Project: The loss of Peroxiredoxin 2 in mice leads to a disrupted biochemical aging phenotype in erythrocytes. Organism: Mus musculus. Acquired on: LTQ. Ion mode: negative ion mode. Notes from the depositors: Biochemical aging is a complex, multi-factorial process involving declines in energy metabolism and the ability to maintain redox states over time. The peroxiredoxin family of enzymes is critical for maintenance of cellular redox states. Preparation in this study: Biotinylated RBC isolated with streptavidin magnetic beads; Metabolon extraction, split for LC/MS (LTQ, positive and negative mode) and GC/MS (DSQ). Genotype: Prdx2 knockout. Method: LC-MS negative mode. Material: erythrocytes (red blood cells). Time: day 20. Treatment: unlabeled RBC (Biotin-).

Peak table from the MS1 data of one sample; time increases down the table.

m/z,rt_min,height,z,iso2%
169.2,5.59,7.3e3,-,-
855.4,5.59,7.1e3,-,-
469.9,5.59,6.6e3,-,-
695.3,5.59,5.6e3,-,-
645.7,5.59,5.4e3,-,-
267.4,5.59,5.2e3,-,-
705.7,5.59,3.0e3,-,-
441.4,5.60,1.3e4,-,-
536.5,5.60,1.0e4,-,-
841.9,5.60,1.0e4,-,-
856.2,5.60,8.0e3,-,-
659.7,5.60,7.4e3,-,-
296.5,5.60,5.7e3,-,-
828.2,5.60,5.0e3,-,-
643.4,5.60,4.3e3,-,-
632.7,5.60,4.2e3,-,-
626.6,5.60,3.5e3,-,-
650.7,5.61,1.3e4,-,-
394.5,5.61,1.2e4,-,-
886.9,5.61,1.1e4,-,-
777.2,5.61,7.2e3,-,-
170.2,5.61,4.9e3,-,-
795.4,5.61,3.6e3,-,-
719.6,5.61,1.3e4,-,-
575.3,5.61,7.9e3,-,-
469.4,5.61,7.9e3,-,-
437.2,5.61,5.6e3,-,-
411.4,5.61,5.4e3,-,-
528.3,5.62,1.3e4,-,-
521.2,5.62,1.3e4,-,-
292.4,5.62,1.1e4,-,-
505.4,5.62,1.1e4,-,-
108.0,5.62,1.0e4,-,-
493.5,5.62,9.5e3,-,-
514.1,5.62,8.9e3,-,-
571.2,5.62,8.8e3,-,-
497.3,5.62,6.9e3,-,-
280.4,5.62,6.0e3,-,-
142.3,5.62,5.7e3,-,-
178.3,5.62,5.3e3,-,-
513.3,5.62,5.3e3,-,-
512.5,5.62,5.1e3,-,-
337.3,5.62,3.5e3,-,-
111.2,5.63,1.2e4,-,-
849.4,5.63,1.1e4,-,-
412.6,5.63,9.9e3,-,-
132.2,5.63,9.9e3,-,-
658.0,5.63,9.2e3,-,-
467.3,5.63,8.9e3,1,-
652.4,5.63,8.0e3,-,-
728.2,5.63,7.1e3,-,-
511.5,5.63,6.8e3,-,-
651.4,5.63,6.8e3,-,-
327.6,5.63,6.7e3,-,-
892.3,5.63,5.9e3,-,-
264.3,5.63,5.1e3,-,-
540.1,5.63,5.1e3,-,-
752.5,5.63,4.6e3,-,-
275.0,5.63,4.4e3,-,-
376.4,5.64,1.4e4,-,-
877.3,5.64,1.3e4,1,-
504.3,5.64,1.3e4,-,-
659.0,5.64,1.2e4,-,-
203.2,5.64,1.2e4,-,-
587.7,5.64,1.0e4,-,-
605.6,5.64,9.6e3,-,-
428.4,5.64,9.0e3,-,-
338.1,5.64,8.8e3,-,-
882.3,5.64,8.0e3,-,-
407.1,5.64,7.2e3,-,-
715.0,5.64,6.0e3,-,-
908.4,5.64,4.9e3,-,-
597.0,5.64,4.5e3,-,-
588.3,5.64,3.4e3,-,-
672.3,5.64,3.0e3,-,-
429.4,5.64,1.0e4,-,-
239.0,5.64,9.9e3,-,-
779.7,5.64,9.7e3,-,-
609.3,5.64,8.7e3,-,-
676.5,5.64,8.2e3,-,-
687.7,5.64,7.9e3,-,-
485.4,5.64,7.6e3,-,-
721.5,5.64,6.9e3,-,-
775.5,5.64,6.2e3,-,-
669.0,5.64,6.2e3,-,-
433.4,5.64,4.4e3,-,-
647.9,5.65,1.3e4,-,-
880.4,5.65,1.2e4,-,-
267.3,5.65,1.2e4,-,-
419.4,5.65,1.1e4,-,-
359.6,5.65,9.1e3,-,-
397.4,5.65,6.5e3,-,-
395.0,5.65,5.9e3,-,-
116.2,5.65,5.8e3,-,-
160.2,5.65,4.9e3,-,-
586.7,5.65,3.9e3,-,-
460.4,5.65,9.8e3,-,-
377.4,5.65,9.2e3,-,-
153.1,5.65,7.9e3,-,-
338.7,5.65,7.4e3,-,-
226.3,5.65,5.8e3,-,-
114.3,5.66,1.3e4,-,-
863.2,5.66,1.1e4,-,-
367.3,5.66,9.7e3,-,-
498.0,5.66,9.3e3,-,-
125.1,5.66,9.2e3,-,-
731.5,5.66,9.2e3,-,-
631.9,5.66,8.6e3,-,-
464.9,5.66,7.6e3,-,-
736.7,5.66,6.7e3,-,-
735.6,5.66,6.3e3,-,-
840.6,5.66,5.5e3,-,-
614.4,5.66,5.2e3,-,-
426.6,5.66,3.6e3,-,-
335.5,5.66,3.6e3,-,-
372.7,5.67,1.1e4,-,-
353.5,5.67,1.1e4,-,-
612.9,5.67,9.3e3,-,-
694.4,5.67,8.1e3,1,-
144.4,5.67,7.7e3,-,-
838.3,5.67,7.3e3,-,-
168.1,5.67,6.9e3,-,-
596.6,5.67,6.8e3,-,-
829.2,5.67,6.3e3,-,-
605.9,5.67,6.2e3,-,-
296.6,5.67,6.1e3,-,-
534.7,5.67,5.2e3,-,-
237.3,5.67,4.9e3,-,-
683.3,5.67,4.8e3,-,-
503.2,5.67,4.7e3,-,-
128.2,5.67,4.6e3,-,-
689.4,5.67,4.5e3,-,-
724.9,5.67,3.3e3,-,-
407.5,5.68,1.3e4,1,-
222.2,5.68,1.2e4,-,-
843.0,5.68,7.0e3,-,-
239.2,5.68,6.1e3,-,-
618.6,5.68,5.0e3,-,-
515.3,5.68,4.2e3,-,-
673.8,5.68,3.6e3,-,-
126.1,5.68,3.1e3,-,-
745.8,5.68,2.9e3,-,-
326.8,5.68,9.0e3,-,-
818.2,5.68,8.1e3,-,-
502.4,5.68,7.8e3,-,-
422.9,5.68,7.3e3,-,-
855.3,5.68,7.1e3,-,-
342.4,5.68,6.8e3,-,-
263.2,5.68,6.6e3,-,-
679.6,5.68,5.6e3,-,-
393.7,5.68,5.0e3,-,-
793.6,5.68,4.8e3,-,-
370.4,5.68,4.5e3,-,-
540.4,5.68,4.4e3,-,-
154.1,5.68,4.0e3,-,-
480.9,5.68,4.0e3,-,-
554.7,5.68,3.7e3,-,-
441.4,5.69,1.3e4,1,-
888.1,5.69,9.5e3,-,-
367.1,5.69,7.6e3,-,-
424.5,5.69,5.9e3,-,-
463.6,5.69,5.7e3,-,-
384.4,5.69,4.5e3,-,-
578.3,5.69,4.5e3,-,-
692.4,5.69,4.3e3,-,-
457.5,5.69,4.3e3,-,-
368.4,5.69,4.2e3,-,-
383.3,5.69,3.8e3,-,-
826.4,5.69,3.4e3,-,-
234.2,5.69,3.3e3,-,-
274.2,5.69,3.2e3,-,-
880.7,5.69,3.1e3,-,-
846.2,5.69,9.0e3,-,-
869.2,5.69,5.4e3,-,-
242.3,5.69,4.2e3,-,-
386.5,5.69,3.5e3,-,-
685.9,5.69,3.3e3,-,-
140.1,5.69,2.8e3,-,-
392.6,5.70,1.2e4,-,-
379.3,5.70,9.3e3,-,-
369.3,5.70,9.2e3,-,-
373.3,5.70,8.9e3,-,-
419.6,5.70,8.8e3,-,-
515.6,5.70,7.3e3,1,-
352.4,5.70,7.2e3,-,-
356.4,5.70,5.6e3,-,-
868.5,5.70,5.5e3,-,-
582.6,5.70,5.5e3,-,-
354.4,5.70,5.1e3,-,-
207.2,5.70,4.9e3,-,-
385.4,5.70,4.4e3,-,-
221.2,5.70,4.2e3,-,-
484.3,5.70,3.7e3,-,-
682.9,5.70,3.2e3,-,-
715.6,5.70,3.0e3,-,-
805.0,5.71,1.2e4,-,-
847.6,5.71,1.1e4,-,-
817.2,5.71,9.8e3,-,-
469.3,5.71,7.1e3,-,-
422.3,5.71,5.8e3,-,-
845.3,5.71,5.1e3,-,-
495.2,5.71,4.7e3,-,-
224.3,5.71,4.2e3,-,-
665.9,5.71,4.2e3,-,-
710.5,5.71,3.7e3,-,-
158.3,5.72,1.3e4,-,-
257.3,5.72,7.0e3,-,-
645.7,5.72,6.5e3,-,-
611.7,5.72,5.5e3,-,-
111.1,5.72,5.3e3,-,-
202.3,5.72,2.9e3,-,-
156.3,5.72,2.2e3,-,-
822.2,5.72,1.4e4,-,-
628.3,5.72,1.3e4,1,-
423.3,5.72,1.3e4,-,-
819.2,5.72,6.1e3,-,-
118.2,5.72,5.3e3,-,-
391.5,5.72,5.2e3,-,-
691.3,5.72,4.9e3,-,-
465.6,5.72,4.8e3,-,-
877.6,5.72,4.5e3,-,-
400.0,5.72,4.4e3,-,-
839.4,5.72,4.3e3,-,-
244.2,5.72,4.1e3,-,-
535.1,5.72,3.6e3,-,-
556.7,5.72,3.6e3,-,-
425.6,5.72,3.3e3,-,-
695.8,5.72,3.1e3,-,-
533.5,5.72,3.0e3,-,-
847.2,5.73,1.2e4,-,-
271.3,5.73,1.0e4,-,-
326.4,5.73,9.0e3,-,-
397.3,5.73,5.9e3,-,-
471.5,5.73,4.7e3,-,-
395.4,5.73,4.5e3,-,-
136.2,5.73,4.3e3,-,-
210.3,5.73,4.0e3,-,-
901.3,5.73,3.8e3,-,-
196.2,5.73,3.8e3,-,-
690.4,5.73,3.4e3,-,-
780.0,5.73,3.1e3,-,-
194.2,5.73,2.9e3,-,-
602.5,5.74,5.9e3,-,-
223.2,5.74,5.1e3,-,-
598.4,5.74,4.9e3,-,-
904.8,5.74,4.6e3,-,-
379.7,5.74,4.5e3,-,-
587.7,5.74,4.0e3,-,-
848.9,5.74,4.0e3,-,-
421.7,5.74,3.4e3,-,-
402.3,5.74,9.7e3,-,-
314.3,5.74,8.4e3,-,-
298.6,5.74,7.3e3,-,-
863.4,5.74,6.8e3,-,-
623.7,5.74,6.2e3,-,-
667.6,5.74,6.2e3,-,-
844.9,5.74,5.3e3,-,-
750.2,5.74,4.5e3,-,-
824.2,5.74,3.9e3,-,-
400.4,5.74,3.3e3,-,-
240.2,5.74,2.4e3,-,-
506.5,5.75,1.4e4,-,-
694.4,5.75,8.8e3,-,-
464.5,5.75,7.0e3,-,-
138.2,5.75,7.0e3,-,-
387.2,5.75,6.6e3,-,-
427.2,5.75,6.0e3,-,-
588.3,5.75,4.3e3,-,-
276.3,5.75,3.6e3,-,-
428.4,5.75,3.1e3,-,-
372.0,5.75,3.1e3,-,-
265.2,5.75,3.0e3,-,-
704.3,5.75,2.5e3,-,-
888.4,5.76,1.1e4,-,-
872.4,5.76,1.1e4,-,-
868.0,5.76,6.7e3,-,-
661.6,5.76,6.3e3,-,-
747.5,5.76,5.8e3,-,-
436.5,5.76,5.5e3,-,-
394.7,5.76,4.7e3,-,-
770.5,5.76,3.3e3,-,-
740.5,5.76,1.0e4,-,-
804.4,5.76,1.0e4,-,-
593.3,5.76,9.8e3,-,-
782.3,5.76,7.5e3,1,-
693.8,5.76,7.4e3,-,-
554.1,5.76,6.7e3,-,-
511.2,5.76,3.4e3,-,-
898.9,5.76,3.1e3,-,-
688.3,5.76,3.0e3,-,-
739.5,5.77,1.2e4,-,-
564.3,5.77,1.1e4,-,-
659.5,5.77,9.9e3,-,-
231.2,5.77,8.2e3,-,-
556.2,5.77,6.7e3,1,-
816.6,5.77,5.2e3,-,-
625.6,5.77,4.9e3,-,-
862.8,5.77,4.8e3,-,-
399.5,5.77,4.7e3,-,-
676.7,5.77,4.5e3,-,-
456.9,5.77,4.5e3,-,-
521.6,5.77,4.4e3,-,-
736.4,5.77,3.0e3,-,-
262.5,5.77,2.8e3,-,-
837.2,5.78,1.0e4,-,-
167.2,5.78,9.7e3,-,-
610.1,5.78,6.4e3,-,-
866.3,5.78,5.6e3,-,-
235.2,5.78,5.4e3,-,-
489.3,5.78,4.2e3,-,-
440.5,5.78,4.1e3,-,-
826.4,5.78,3.1e3,-,-
329.4,5.79,1.2e4,-,-
881.4,5.79,5.9e3,-,-
796.2,5.79,5.4e3,-,-
499.1,5.79,5.4e3,-,-
371.1,5.79,4.6e3,-,-
490.9,5.79,3.5e3,-,-
653.7,5.79,3.3e3,-,-
307.3,5.79,3.2e3,-,-
541.5,5.79,3.2e3,-,-
137.1,5.79,1.3e4,-,-
885.2,5.79,1.2e4,-,-
236.3,5.79,1.1e4,-,-
498.1,5.79,9.7e3,-,-
609.4,5.79,8.7e3,-,-
682.6,5.79,6.4e3,-,-
181.2,5.79,6.2e3,-,-
323.3,5.79,6.2e3,-,-
626.5,5.79,5.9e3,-,-
723.5,5.79,5.9e3,-,-
542.4,5.79,5.6e3,-,-
431.2,5.79,4.9e3,-,-
654.7,5.79,4.1e3,-,-
430.3,5.79,3.3e3,-,-
522.5,5.79,3.2e3,-,-
390.9,5.79,3.2e3,-,-
814.3,5.79,3.0e3,-,-
532.3,5.79,3.0e3,-,-
192.3,5.79,2.5e3,-,-
506.9,5.80,9.4e3,-,-
300.4,5.80,8.1e3,-,-
765.3,5.80,7.0e3,-,-
328.5,5.80,5.5e3,-,-
733.6,5.80,5.1e3,-,-
126.2,5.80,4.3e3,-,-
382.7,5.80,3.5e3,-,-
247.4,5.80,3.2e3,-,-
450.7,5.80,2.9e3,-,-
349.4,5.80,2.4e3,-,-
644.6,5.81,5.1e3,-,-
625.0,5.81,4.5e3,-,-
837.9,5.81,4.3e3,-,-
674.7,5.81,3.8e3,-,-
363.4,5.81,3.8e3,-,-
268.4,5.81,3.4e3,-,-
469.5,5.81,2.7e3,-,-
451.3,5.81,7.3e3,-,-
174.2,5.81,6.9e3,-,-
610.7,5.81,6.6e3,-,-
476.5,5.81,5.5e3,-,-
696.2,5.81,5.4e3,-,-
395.4,5.81,5.2e3,-,-
708.1,5.81,4.3e3,-,-
435.4,5.81,2.8e3,-,-
262.2,5.81,2.5e3,-,-
398.9,5.82,1.2e4,-,-
696.9,5.82,1.1e4,1,-
233.2,5.82,1.1e4,-,-
475.5,5.82,9.9e3,-,-
496.4,5.82,9.7e3,-,-
418.4,5.82,9.1e3,-,-
680.0,5.82,8.9e3,-,-
198.2,5.82,8.2e3,-,-
497.4,5.82,7.5e3,-,-
282.4,5.82,7.2e3,-,-
562.6,5.82,6.6e3,-,-
709.2,5.82,6.2e3,-,-
676.4,5.82,5.9e3,-,-
691.7,5.82,5.8e3,-,-
291.3,5.82,4.8e3,-,-
655.3,5.82,4.7e3,1,-
538.8,5.82,4.2e3,-,-
370.6,5.82,4.2e3,-,-
393.7,5.82,4.1e3,-,-
413.3,5.82,3.9e3,-,-
456.5,5.82,3.9e3,-,-
701.5,5.82,3.4e3,-,-
455.5,5.82,3.0e3,-,-
194.4,5.82,2.8e3,-,-
743.5,5.82,2.6e3,-,-
877.6,5.83,8.9e3,-,-
780.2,5.83,8.6e3,-,-
393.3,5.83,7.0e3,-,-
863.2,5.83,6.8e3,-,-
383.3,5.83,6.2e3,-,-
505.3,5.83,6.1e3,-,-
495.1,5.83,4.6e3,-,-
340.4,5.83,4.0e3,-,-
324.3,5.83,3.5e3,-,-
